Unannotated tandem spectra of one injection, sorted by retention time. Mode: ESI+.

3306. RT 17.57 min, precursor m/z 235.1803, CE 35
Mass         I(rel)
=========================
86.081       1000
87.114       65
151.028      36
166.094      218
220.955      46

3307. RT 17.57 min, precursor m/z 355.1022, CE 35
Mass         I(rel)
=========================
163.045      1000

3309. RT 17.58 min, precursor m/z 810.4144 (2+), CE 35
Mass         I(rel)
=========================
666.582      84
679.781      348
680.505      293
722.506      118
736.572      1000
737.625      192
787.767      85
788.537      103
793.266      79
802.120      134
1065.428     90
1164.421     188
1165.527     141
1221.502     86

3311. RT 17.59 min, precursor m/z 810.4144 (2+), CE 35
Mass         I(rel)
=========================
666.110      203
680.055      801
680.932      122
722.657      238
736.389      1000
737.064      974
738.049      89
788.132      294
793.178      87
801.824      421
1065.438     121
1164.466     328
1165.461     175
1221.541     120

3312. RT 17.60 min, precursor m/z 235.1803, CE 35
Mass         I(rel)
=========================
86.085       1000
151.023      41
166.074      230
221.055      45

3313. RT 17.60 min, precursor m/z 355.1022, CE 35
Mass         I(rel)
=========================
145.056      37
163.033      1000

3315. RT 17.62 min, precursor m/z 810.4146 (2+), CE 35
Mass         I(rel)
=========================
666.094      128
680.023      518
681.043      124
722.352      72
722.969      79
736.556      1000
737.528      206
787.789      87
788.544      91
802.026      100
1065.411     77
1164.479     188
1165.454     108
1221.543     79

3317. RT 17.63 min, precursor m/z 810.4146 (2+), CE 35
Mass         I(rel)
=========================
666.116      144
680.049      449
681.047      109
722.576      125
736.534      1000
737.526      229
788.047      181
801.792      248
802.564      67
1065.442     84
1164.439     189
1165.524     115
1221.530     77
1222.541     61

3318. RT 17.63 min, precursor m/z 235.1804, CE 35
Mass         I(rel)
=========================
86.029       1000
87.059       65
151.065      38
166.076      227
221.012      41

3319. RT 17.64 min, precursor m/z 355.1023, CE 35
Mass         I(rel)
=========================
145.049      38
163.026      1000

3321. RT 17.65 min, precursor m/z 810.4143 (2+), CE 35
Mass         I(rel)
=========================
666.069      141
680.049      531
681.032      100
722.360      67
723.085      79
736.540      1000
737.494      199
787.818      115
788.643      115
801.765      153
1065.468     88
1164.487     196
1165.529     113
1221.500     75

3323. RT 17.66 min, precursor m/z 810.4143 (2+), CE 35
Mass         I(rel)
=========================
666.138      179
679.904      412
680.537      340
722.487      109
723.093      96
736.358      1000
737.250      902
787.815      142
788.555      177
801.806      398
1065.462     118
1164.524     241
1165.480     162
1221.521     107

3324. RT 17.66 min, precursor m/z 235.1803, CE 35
Mass         I(rel)
=========================
86.042       1000
87.119       51
151.057      34
166.106      260
221.055      40

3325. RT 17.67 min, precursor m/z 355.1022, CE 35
Mass         I(rel)
=========================
144.968      39
163.006      1000

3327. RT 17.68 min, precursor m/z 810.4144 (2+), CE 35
Mass         I(rel)
=========================
665.800      139
666.421      114
680.040      810
681.034      163
722.404      122
723.109      162
736.374      1000
737.067      976
787.881      173
793.262      105
801.777      299
1164.415     309
1165.526     213
1221.444     151

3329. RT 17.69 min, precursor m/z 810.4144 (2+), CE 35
Mass         I(rel)
=========================
666.086      115
679.878      301
680.583      259
722.670      105
736.585      1000
737.458      209
738.142      51
788.075      144
801.836      305
802.438      54
1065.413     84
1164.554     195
1165.524     90
1221.451     67

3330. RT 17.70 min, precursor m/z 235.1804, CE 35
Mass         I(rel)
=========================
86.067       1000
87.048       62
151.018      40
166.103      240
221.010      50

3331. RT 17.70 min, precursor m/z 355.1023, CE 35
Mass         I(rel)
=========================
145.009      37
163.016      1000

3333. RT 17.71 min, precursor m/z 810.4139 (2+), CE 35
Mass         I(rel)
=========================
666.084      221
680.064      839
680.879      119
722.646      216
728.039      92
736.280      877
737.034      1000
788.108      249
801.757      200
1065.402     141
1164.431     307
1165.506     208
1221.472     113
1222.548     108

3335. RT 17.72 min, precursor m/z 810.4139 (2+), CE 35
Mass         I(rel)
=========================
666.101      124
680.071      521
681.019      113
722.706      113
736.548      1000
737.515      238
787.831      114
788.694      89
801.792      269
1065.396     93
1164.444     193
1165.540     106
1221.481     84
1222.519     63

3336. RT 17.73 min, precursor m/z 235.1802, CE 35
Mass         I(rel)
=========================
86.040       1000
87.123       64
151.062      32
166.054      233
221.108      53

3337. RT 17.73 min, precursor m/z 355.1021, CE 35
Mass         I(rel)
=========================
145.092      37
163.050      1000

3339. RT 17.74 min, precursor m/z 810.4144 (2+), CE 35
Mass         I(rel)
=========================
666.085      226
679.758      460
680.424      416
681.129      171
722.626      213
736.371      1000
737.023      826
737.962      89
788.081      243
802.021      251
1065.451     136
1164.495     329
1165.462     175
1221.545     144

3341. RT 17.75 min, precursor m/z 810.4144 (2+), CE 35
Mass         I(rel)
=========================
666.539      125
679.777      413
680.395      304
681.052      198
723.148      136
736.353      1000
736.955      632
737.571      331
788.114      248
801.936      558
1065.458     146
1164.418     307
1165.406     204
1221.560     121

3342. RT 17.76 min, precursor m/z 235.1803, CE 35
Mass         I(rel)
=========================
86.063       1000
87.054       57
151.073      36
166.066      213
221.080      41

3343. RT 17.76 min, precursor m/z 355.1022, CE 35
Mass         I(rel)
=========================
145.104      35
163.028      1000

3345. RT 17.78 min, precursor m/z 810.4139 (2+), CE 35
Mass         I(rel)
=========================
665.928      70
666.626      91
679.843      345
680.652      301
723.155      83
736.577      1000
737.538      227
787.810      84
788.662      134
801.790      137
1065.450     90
1164.439     193
1165.424     122
1221.504     74

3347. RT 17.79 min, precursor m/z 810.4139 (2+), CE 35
Mass         I(rel)
=========================
666.090      198
679.895      457
680.677      489
722.429      88
723.106      114
736.345      817
737.177      1000
788.100      223
801.807      346
802.562      108
1065.452     116
1164.525     320
1165.599     167
1221.524     103

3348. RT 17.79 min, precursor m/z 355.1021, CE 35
Mass         I(rel)
=========================
163.013      1000

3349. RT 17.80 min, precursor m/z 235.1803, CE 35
Mass         I(rel)
=========================
86.110       794
87.095       194
151.074      131
166.108      1000
221.219      36

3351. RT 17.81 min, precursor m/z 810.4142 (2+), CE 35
Mass         I(rel)
=========================
665.878      126
666.548      125
679.798      407
680.522      530
723.090      141
736.347      1000
736.956      561
737.607      341
787.890      185
788.658      145
801.904      237
1065.376     143
1164.410     340
1165.486     191

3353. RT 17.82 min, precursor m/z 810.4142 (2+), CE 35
Mass         I(rel)
=========================
666.031      174
680.046      683
680.957      125
722.663      149
736.302      790
737.073      1000
787.864      116
788.594      146
801.818      340
802.556      95
1065.421     139
1164.413     254
1165.486     165
1221.515     92

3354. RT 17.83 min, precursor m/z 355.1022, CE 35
Mass         I(rel)
=========================
163.076      1000

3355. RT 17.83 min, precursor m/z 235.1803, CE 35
Mass         I(rel)
=========================
86.049       481
151.128      121
166.078      1000
221.084      42

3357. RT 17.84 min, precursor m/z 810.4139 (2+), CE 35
Mass         I(rel)
=========================
666.085      186
679.819      471
680.531      368
722.687      208
736.314      850
737.172      1000
788.101      211
793.163      96
802.003      197
1065.466     132
1164.471     298
1165.479     170
1221.489     116
1222.509     96

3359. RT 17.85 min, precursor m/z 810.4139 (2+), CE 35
Mass         I(rel)
=========================
666.109      242
680.074      896
723.177      151
736.287      1000
736.913      875
737.591      365
787.804      167
788.622      192
801.772      489
802.544      188
1065.457     162
1164.405     357
1165.513     185
1221.475     129

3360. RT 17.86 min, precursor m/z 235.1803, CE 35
Mass         I(rel)
=========================
86.064       1000
87.058       61
151.017      33
166.079      239
220.951      46

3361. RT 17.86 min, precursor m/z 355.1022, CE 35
Mass         I(rel)
=========================
145.108      38
162.987      1000

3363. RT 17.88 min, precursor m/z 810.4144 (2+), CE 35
Mass         I(rel)
=========================
666.297      233
680.073      684
681.048      165
722.625      165
736.459      1000
737.121      639
788.075      246
793.648      92
801.998      167
1065.495     90
1164.470     290
1165.587     166
1221.510     111
1222.546     64

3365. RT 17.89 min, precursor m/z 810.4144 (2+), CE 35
Mass         I(rel)
=========================
665.874      70
679.796      279
680.523      277
722.675      114
736.611      1000
737.574      185
787.843      84
788.664      107
801.836      241
802.492      68
1065.381     72
1164.578     197
1165.484     108
1221.519     72

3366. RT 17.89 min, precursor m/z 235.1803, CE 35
Mass         I(rel)
=========================
86.064       1000
87.079       59
150.994      43
166.084      271
220.972      50

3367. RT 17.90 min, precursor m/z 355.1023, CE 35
Mass         I(rel)
=========================
145.067      37
163.012      1000

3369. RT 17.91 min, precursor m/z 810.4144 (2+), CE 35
Mass         I(rel)
=========================
666.108      149
679.852      323
680.661      283
722.613      115
736.554      1000
737.509      217
787.831      89
788.626      93
793.584      74
801.805      147
1065.435     81
1164.485     193
1165.560     117
1221.529     71

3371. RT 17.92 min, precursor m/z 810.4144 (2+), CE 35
Mass         I(rel)
=========================
666.064      144
680.057      618
680.835      133
722.388      96
723.044      119
736.322      763
737.052      1000
788.091      226
793.138      64
801.908      508
1065.414     114
1164.460     213
1165.436     174
1221.493     114

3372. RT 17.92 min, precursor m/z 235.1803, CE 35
Mass         I(rel)
=========================
86.043       1000
151.045      34
166.135      224
221.060      37

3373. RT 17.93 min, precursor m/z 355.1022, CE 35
Mass         I(rel)
=========================
145.085      41
163.021      1000

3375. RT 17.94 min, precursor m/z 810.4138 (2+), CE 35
Mass         I(rel)
=========================
666.006      126
679.792      338
680.520      313
722.623      138
736.618      1000
737.627      169
788.064      146
801.515      64
802.116      129
1065.476     88
1164.417     179
1165.542     99
1221.409     82
1222.414     50

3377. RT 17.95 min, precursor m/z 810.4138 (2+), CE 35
Mass         I(rel)
=========================
666.088      166
680.075      802
681.064      162
722.634      203
736.365      887
737.147      1000
788.080      221
801.766      353
802.569      119
1065.508     106
1164.490     281
1165.551     165
1221.516     117
1222.513     89

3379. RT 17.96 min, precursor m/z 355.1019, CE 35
Mass         I(rel)
=========================
145.011      36
163.037      1000

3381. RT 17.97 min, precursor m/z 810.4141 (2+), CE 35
Mass         I(rel)
=========================
666.082      238
680.006      758
681.004      196
722.635      199
736.345      1000
737.126      970
787.834      172
788.623      147
793.174      93
801.862      240
1065.522     107
1164.490     304
1165.466     187
1221.513     135

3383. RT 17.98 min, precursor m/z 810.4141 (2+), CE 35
Mass         I(rel)
=========================
666.056      98
680.051      438
681.036      102
722.367      65
723.131      66
736.598      1000
737.576      157
787.840      101
788.461      66
801.842      245
1065.401     83
1164.449     181
1165.508     105
1221.510     67

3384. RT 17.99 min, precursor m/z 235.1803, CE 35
Mass         I(rel)
=========================
86.037       1000
87.086       61
166.087      252
221.145      45

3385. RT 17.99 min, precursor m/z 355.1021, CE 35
Mass         I(rel)
=========================
145.034      30
163.022      1000

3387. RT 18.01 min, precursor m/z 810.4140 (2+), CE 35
Mass         I(rel)
=========================
666.075      250
679.778      438
680.540      495
722.397      132
723.233      144
736.368      1000
737.126      951
787.866      152
788.638      156
801.728      216
1065.391     133
1164.515     305
1165.510     185
1221.499     150

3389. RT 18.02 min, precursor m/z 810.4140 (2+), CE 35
Mass         I(rel)
=========================
666.122      119
680.060      469
681.066      102
722.608      118
736.172      132
736.779      1000
738.043      60
788.186      184
793.306      56
802.135      280
1065.432     73
1164.489     197
1165.482     107
1221.570     73

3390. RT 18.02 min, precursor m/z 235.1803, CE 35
Mass         I(rel)
=========================
86.042       1000
87.065       67
151.083      38
166.072      271
220.955      47

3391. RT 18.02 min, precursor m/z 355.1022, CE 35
Mass         I(rel)
=========================
145.100      41
162.994      1000

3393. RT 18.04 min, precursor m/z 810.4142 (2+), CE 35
Mass         I(rel)
=========================
666.111      177
679.890      550
680.559      372
722.619      174
736.278      777
737.064      1000
788.111      233
793.216      93
801.748      182
1065.346     112
1066.426     79
1164.483     290
1165.520     193
1221.466     107

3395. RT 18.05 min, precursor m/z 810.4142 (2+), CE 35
Mass         I(rel)
=========================
666.087      207
679.810      461
680.500      505
722.412      118
736.389      944
737.045      1000
788.203      266
793.611      87
801.938      540
1065.398     159
1164.439     317
1165.534     186
1221.487     146
1222.562     87

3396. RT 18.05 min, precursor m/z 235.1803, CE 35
Mass         I(rel)
=========================
86.021       1000
166.033      204
219.025      31
221.031      41

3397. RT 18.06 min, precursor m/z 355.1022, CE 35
Mass         I(rel)
=========================
145.062      39
163.034      1000

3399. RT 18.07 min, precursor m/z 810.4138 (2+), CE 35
Mass         I(rel)
=========================
666.089      131
680.022      470
680.989      119
722.628      125
736.615      1000
737.619      139
787.820      99
788.640      99
793.212      69
801.775      166
1065.417     87
1164.417     175
1165.464     146
1221.436     67

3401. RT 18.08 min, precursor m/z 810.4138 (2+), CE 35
Mass         I(rel)
=========================
665.896      141
680.083      794
681.047      167
723.014      140
736.366      1000
737.106      933
787.847      106
788.511      185
801.961      528
1065.428     99
1164.465     300
1165.488     176
1221.492     106
1222.525     94

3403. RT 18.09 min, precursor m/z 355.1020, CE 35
Mass         I(rel)
=========================
144.967      34
163.011      1000

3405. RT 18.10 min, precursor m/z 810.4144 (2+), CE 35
Mass         I(rel)
=========================
666.074      214
680.048      788
681.046      211
722.382      107
723.079      141
736.364      1000
737.107      951
788.185      300
801.781      205
1065.438     115
1164.483     322
1165.452     188
1221.548     119
1222.491     99

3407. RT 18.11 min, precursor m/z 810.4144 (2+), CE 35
Mass         I(rel)
=========================
666.103      116
679.775      253
680.624      326
722.649      131
736.606      1000
737.596      192
787.809      81
788.444      85
801.774      267
802.694      67
1065.464     88
1164.458     179
1165.507     121
1221.591     77

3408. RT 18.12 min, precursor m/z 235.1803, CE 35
Mass         I(rel)
=========================
86.078       1000
87.073       59
150.996      38
166.083      254
218.895      39
221.054      54

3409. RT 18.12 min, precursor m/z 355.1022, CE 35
Mass         I(rel)
=========================
145.092      39
163.045      1000

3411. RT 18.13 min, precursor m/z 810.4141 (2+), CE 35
Mass         I(rel)
=========================
665.832      102
666.502      149
679.749      473
680.541      474
722.580      162
736.377      1000
737.115      865
787.795      137
788.538      170
801.814      221
1065.470     121
1164.452     290
1165.516     173
1221.537     128

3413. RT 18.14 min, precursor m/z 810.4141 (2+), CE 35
Mass         I(rel)
=========================
665.842      118
666.567      125
680.084      827
681.202      218
722.673      193
736.365      963
737.071      1000
788.051      290
801.766      431
802.517      176
1065.515     121
1164.471     254
1165.516     205
1222.542     109

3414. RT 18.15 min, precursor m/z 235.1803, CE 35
Mass         I(rel)
=========================
86.060       1000
151.058      39
166.124      235
221.115      51

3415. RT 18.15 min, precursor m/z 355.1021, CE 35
Mass         I(rel)
=========================
145.105      39
163.023      1000

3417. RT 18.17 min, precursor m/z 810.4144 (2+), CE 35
Mass         I(rel)
=========================
665.880      66
666.553      73
680.036      525
681.007      93
722.657      139
736.595      1000
737.513      178
787.759      82
788.647      114
801.760      139
1065.380     94
1164.519     187
1165.592     111
1221.525     77

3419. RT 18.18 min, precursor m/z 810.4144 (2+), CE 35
Mass         I(rel)
=========================
666.104      112
679.844      300
680.579      252
722.370      69
736.569      1000
737.515      224
787.944      143
788.875      70
793.386      70
801.771      288
802.483      73
1065.322     72
1164.468     190
1165.413     128

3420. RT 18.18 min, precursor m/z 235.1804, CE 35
Mass         I(rel)
=========================
86.077       1000
87.063       55
151.184      37
166.084      281
219.103      31
221.071      51

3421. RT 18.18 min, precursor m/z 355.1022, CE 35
Mass         I(rel)
=========================
163.038      1000

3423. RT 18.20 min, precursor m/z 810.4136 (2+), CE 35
Mass         I(rel)
=========================
666.113      250
679.828      495
680.514      576
722.587      225
728.018      72
736.316      979
736.998      1000
788.057      259
801.735      219
1065.489     156
1066.449     85
1164.410     304
1165.438     212
1221.473     130

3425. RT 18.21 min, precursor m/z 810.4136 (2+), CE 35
Mass         I(rel)
=========================
666.074      112
679.806      309
680.520      275
722.665      122
736.591      1000
737.578      234
788.060      177
793.188      61
801.950      315
1065.492     76
1164.417     196
1165.475     141
1221.395     65
1222.542     52

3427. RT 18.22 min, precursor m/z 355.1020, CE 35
Mass         I(rel)
=========================
145.064      35
162.992      1000

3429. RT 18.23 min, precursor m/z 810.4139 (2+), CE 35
Mass         I(rel)
=========================
666.222      131
679.839      304
680.541      250
722.407      67
723.078      70
736.599      1000
737.590      167
787.893      87
788.534      78
801.763      129
1065.376     78
1164.517     179
1165.479     112
1221.508     85

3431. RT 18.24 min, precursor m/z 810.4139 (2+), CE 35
Mass         I(rel)
=========================
666.091      127
679.803      257
680.578      333
722.347      65
723.119      82
736.611      1000
737.553      199
787.819      111
788.716      114
801.916      357
1065.428     74
1164.510     215
1165.469     101
1221.608     66

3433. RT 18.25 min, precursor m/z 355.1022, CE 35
Mass         I(rel)
=========================
145.026      36
162.957      1000

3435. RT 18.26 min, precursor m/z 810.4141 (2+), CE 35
Mass         I(rel)
=========================
666.131      125
679.892      316
680.542      285
722.341      66
723.106      77
736.549      1000
737.517      177
787.770      76
788.616      126
801.859      155
1065.469     85
1164.455     165
1165.479     117
1221.463     92

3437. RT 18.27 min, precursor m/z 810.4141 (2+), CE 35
Mass         I(rel)
=========================
666.110      115
679.829      279
680.559      264
722.641      129
736.578      1000
737.399      157
738.075      65
788.089      156
802.052      246
1065.405     79
1164.481     181
1165.517     118
1221.501     67
1222.588     60

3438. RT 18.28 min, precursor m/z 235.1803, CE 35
Mass         I(rel)
=========================
86.062       1000
151.153      34
166.067      234
221.014      51

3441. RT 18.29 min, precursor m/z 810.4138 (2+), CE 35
Mass         I(rel)
=========================
666.557      126
679.778      413
680.521      481
722.392      118
723.155      141
736.353      1000
737.095      849
787.817      136
788.585      138
801.727      246
1065.431     137
1164.463     333
1165.514     220
1221.500     126

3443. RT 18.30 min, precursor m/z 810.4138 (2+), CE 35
Mass         I(rel)
=========================
665.980      74
666.593      54
679.850      285
680.542      291
722.625      127
736.565      1000
737.528      237
788.102      159
801.916      318
1065.460     88
1066.537     54
1164.442     161
1165.454     135
1221.583     83

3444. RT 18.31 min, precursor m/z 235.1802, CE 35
Mass         I(rel)
=========================
86.062       1000
151.023      36
166.165      246
221.014      42

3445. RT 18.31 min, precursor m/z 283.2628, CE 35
Mass         I(rel)
=========================
95.044       208
97.123       72
109.039      201
121.111      117
123.056      76
137.079      62
149.150      148
151.121      75
163.202      77
165.184      61
177.184      74
247.234      462
265.177      1000
267.042      108

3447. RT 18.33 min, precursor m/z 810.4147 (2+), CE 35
Mass         I(rel)
=========================
665.770      113
666.516      140
680.056      877
681.089      170
722.707      209
736.371      1000
737.034      874
788.148      312
802.055      180
1065.377     126
1164.429     321
1165.530     198
1221.453     155
1222.500     93

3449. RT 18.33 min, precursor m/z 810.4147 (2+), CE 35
Mass         I(rel)
=========================
665.811      67
666.486      70
680.060      485
681.004      120
722.597      131
736.605      1000
737.574      227
788.099      180
801.470      89
802.105      237
1065.417     71
1164.506     183
1165.481     118
1221.579     74

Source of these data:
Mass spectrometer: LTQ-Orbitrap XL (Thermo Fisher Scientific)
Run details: blank injection
Data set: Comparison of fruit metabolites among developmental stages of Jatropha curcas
